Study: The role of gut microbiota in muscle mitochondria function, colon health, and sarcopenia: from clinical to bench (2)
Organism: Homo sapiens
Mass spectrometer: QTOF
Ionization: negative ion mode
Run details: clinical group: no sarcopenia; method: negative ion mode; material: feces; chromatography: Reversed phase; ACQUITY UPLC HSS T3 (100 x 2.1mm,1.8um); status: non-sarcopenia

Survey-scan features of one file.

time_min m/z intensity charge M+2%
8.68 452.277 3.9e4 1 2
8.68 552.201 2.2e3 1 -
8.72 243.899 3.7e3 - -
8.77 385.259 1.0e4 1 -
8.77 361.214 4.4e3 1 28
8.78 209.948 2.1e3 - -
8.78 271.227 1.6e3 - -
8.82 59.015 8.5e3 - -
8.82 333.228 7.5e3 1 -
8.82 309.183 2.4e3 1 37
8.84 537.324 1.3e4 1 7
8.86 477.227 1.7e3 - -
8.86 455.247 1.2e5 1 3
8.86 345.263 8.0e3 1 -
8.86 321.219 3.1e3 1 30
8.87 472.253 2.9e3 1 -
8.89 295.227 4.4e3 1 -
8.98 478.292 1.9e3 1 -
9.05 199.170 1.7e3 - -
9.10 297.243 6.9e3 1 -
9.12 379.248 2.3e3 1 -
9.16 474.269 4.7e3 1 -
9.17 447.251 3.2e3 1 27
9.17 471.295 2.3e3 1 -
9.25 297.243 2.2e4 1 2
9.25 333.219 2.1e3 1 28
9.27 375.290 2.5e4 1 3
9.27 751.586 3.6e3 1 11
9.28 411.266 1.9e3 1 30
9.41 371.279 2.3e3 1 -
9.51 295.227 1.9e3 1 -
9.53 281.172 3.0e3 1 -
9.54 284.147 1.8e3 - -
9.56 199.171 2.6e5 1 1
9.56 116.929 6.8e4 - -
9.57 114.934 2.3e3 - -
9.57 399.347 1.7e3 1 -
9.63 249.186 3.5e4 1 -
9.64 295.227 2.0e3 1 -
9.69 537.323 3.0e3 1 12
9.73 469.331 2.8e3 1 -
9.74 569.255 4.6e3 1 -
9.74 115.921 4.5e3 - -
9.74 435.310 4.2e3 - -
9.74 475.214 2.6e4 1 6
9.74 751.586 2.0e4 1 8
9.74 411.266 6.6e3 1 28
9.74 117.929 5.5e3 - -
9.74 161.914 3.2e3 - -
9.74 555.297 2.2e3 1 -
9.75 375.290 1.7e4 1 2
9.84 299.259 1.1e5 1 1
9.84 134.895 9.9e4 1 26
9.84 335.235 1.6e4 1 29
9.84 132.900 2.7e3 - -
9.84 384.236 1.9e3 1 -
9.93 61.989 1.7e4 - -
9.93 358.251 1.6e4 1 23
9.93 385.269 5.2e3 1 -
9.93 373.274 4.1e3 1 -
9.93 387.274 2.5e3 1 -
9.94 382.295 1.1e4 1 -
9.94 59.015 2.1e3 - -
10.01 361.258 1.8e3 1 -
10.07 373.295 2.0e3 1 -
10.09 297.243 8.4e3 1 -
10.10 371.235 2.2e3 1 27
10.13 275.237 2.0e3 1 -
10.28 399.310 7.6e3 1 -
10.28 375.266 5.8e3 1 27
10.44 397.295 9.6e3 1 -
10.46 134.895 1.1e5 1 27
10.46 373.250 1.7e4 1 25
10.46 132.900 2.9e3 - -
10.50 277.217 1.7e4 1 -
10.55 389.245 1.9e3 1 31
10.57 283.263 4.4e3 1 -
10.62 227.201 5.0e3 1 -
10.66 61.989 3.8e3 - -
10.68 982.987 1.7e3 - -
10.77 303.232 2.1e3 1 -
11.02 115.921 8.6e3 - -
11.02 234.819 2.0e3 - -
11.02 134.895 1.3e5 - -
11.02 136.891 3.5e4 1 2
11.02 135.895 8.4e3 - -
11.02 161.914 6.7e3 - -
11.02 132.900 3.3e3 - -
11.04 497.256 2.6e3 1 -
11.05 116.928 5.4e4 - -
11.05 158.939 4.5e4 1 2
11.05 99.926 1.6e4 1 3
11.05 379.157 1.2e4 1 -
11.05 429.191 4.1e3 - -
11.05 114.949 3.2e3 1 -
11.05 216.853 2.7e3 1 -
11.07 279.232 2.1e3 - -
11.07 341.211 1.6e3 1 -
11.56 1035.990 6.4e3 - -
11.59 498.914 2.6e3 - -
11.65 1033.988 4.0e5 - -
11.69 132.900 1.7e3 - -
11.70 134.894 5.3e4 1 25
11.70 362.939 4.7e3 - -
11.71 158.939 2.0e4 1 2
11.71 381.172 8.3e3 1 -
11.71 114.949 1.8e3 - -
11.72 281.248 2.7e3 1 -
11.73 384.934 2.2e3 - -
11.83 248.960 8.4e3 - -
11.86 154.973 6.0e3 - -
11.95 378.917 2.6e3 - -
11.95 112.986 1.2e5 - -
11.95 68.996 9.4e3 - -
12.02 1034.990 7.5e4 - -
12.04 113.989 1.7e3 - -
12.07 158.939 2.6e4 1 2
12.07 146.966 2.4e3 - -
12.07 114.949 1.9e3 - -
12.07 201.906 1.6e3 - -
12.08 116.929 1.3e5 - -
12.08 99.926 1.7e4 1 3
12.08 117.929 9.8e3 - -
12.08 114.934 3.9e3 - -
12.08 118.927 2.3e3 - -
12.08 61.989 2.3e3 - -
12.09 143.991 3.1e3 - -
12.10 469.028 5.6e3 - -
12.10 194.988 2.2e3 - -
12.10 141.017 1.2e5 1 -
12.10 417.321 4.7e4 1 2
12.10 59.015 2.1e4 - -
12.10 305.022 1.4e4 - -
12.10 387.025 1.2e4 - -
12.10 223.020 7.9e3 - -
12.10 281.247 3.8e3 1 -
12.12 118.919 4.8e4 - -
12.12 102.924 2.3e3 - -
12.13 393.277 4.8e3 1 27
12.13 283.028 2.8e3 - -
12.14 201.025 2.5e4 1 9
12.14 299.005 3.8e3 - -
12.15 343.036 8.0e3 1 30
12.15 359.014 1.5e4 1 12
12.15 517.002 3.6e3 1 26
12.16 378.983 4.1e3 1 15
12.16 456.994 2.8e3 1 -
12.16 220.995 1.8e3 - -
12.17 217.003 1.7e5 1 1
12.17 374.992 6.0e4 1 10
12.17 532.980 1.5e4 1 10
12.17 690.968 4.0e3 1 15
12.17 550.952 2.8e3 1 52
12.17 614.982 2.3e3 1 22
12.18 173.013 7.4e3 1 -
12.18 392.964 5.8e3 1 40
12.18 410.936 3.2e3 1 80
12.19 234.975 1.7e4 1 34
12.27 980.013 2.2e3 1 -
12.29 219.977 2.4e3 - -
12.33 192.958 2.8e3 - -
12.35 219.847 2.9e3 - -
12.35 257.819 2.3e3 - -
12.36 153.868 3.2e3 - -
12.36 155.865 2.2e3 - -
12.37 221.849 1.7e3 - -
12.38 197.808 3.5e4 - -
12.38 195.811 2.9e4 - -
12.38 160.842 1.3e4 - -
12.38 162.840 1.2e4 - -
12.38 164.837 4.4e3 - -
12.38 134.894 4.3e3 1 35
12.38 201.802 2.3e3 - -
12.39 116.929 1.3e5 - -
12.39 99.926 2.0e4 1 3
12.39 199.805 1.4e4 - -
12.39 117.929 9.5e3 - -
12.39 118.927 2.4e3 - -
12.39 114.934 3.8e3 - -
12.41 209.949 4.6e3 1 15
12.42 243.899 2.6e3 - -
12.42 225.926 2.0e3 - -
12.45 255.822 2.3e3 - -
12.45 221.846 1.8e3 - -
12.59 221.850 2.3e3 - -
12.60 219.850 2.8e3 - -
12.61 141.868 1.7e3 - -
12.71 216.909 4.5e3 - -
12.73 232.874 3.0e3 - -
12.73 330.842 1.9e3 - -
12.74 254.949 2.0e3 - -
12.74 254.856 1.9e3 - -
12.75 96.961 8.3e5 - -
12.75 194.928 7.0e3 - -
12.76 79.958 3.5e4 - -
12.77 98.957 2.3e4 - -
12.78 97.960 3.7e3 - -
12.80 292.895 2.4e3 - -
12.81 247.839 3.5e3 - -
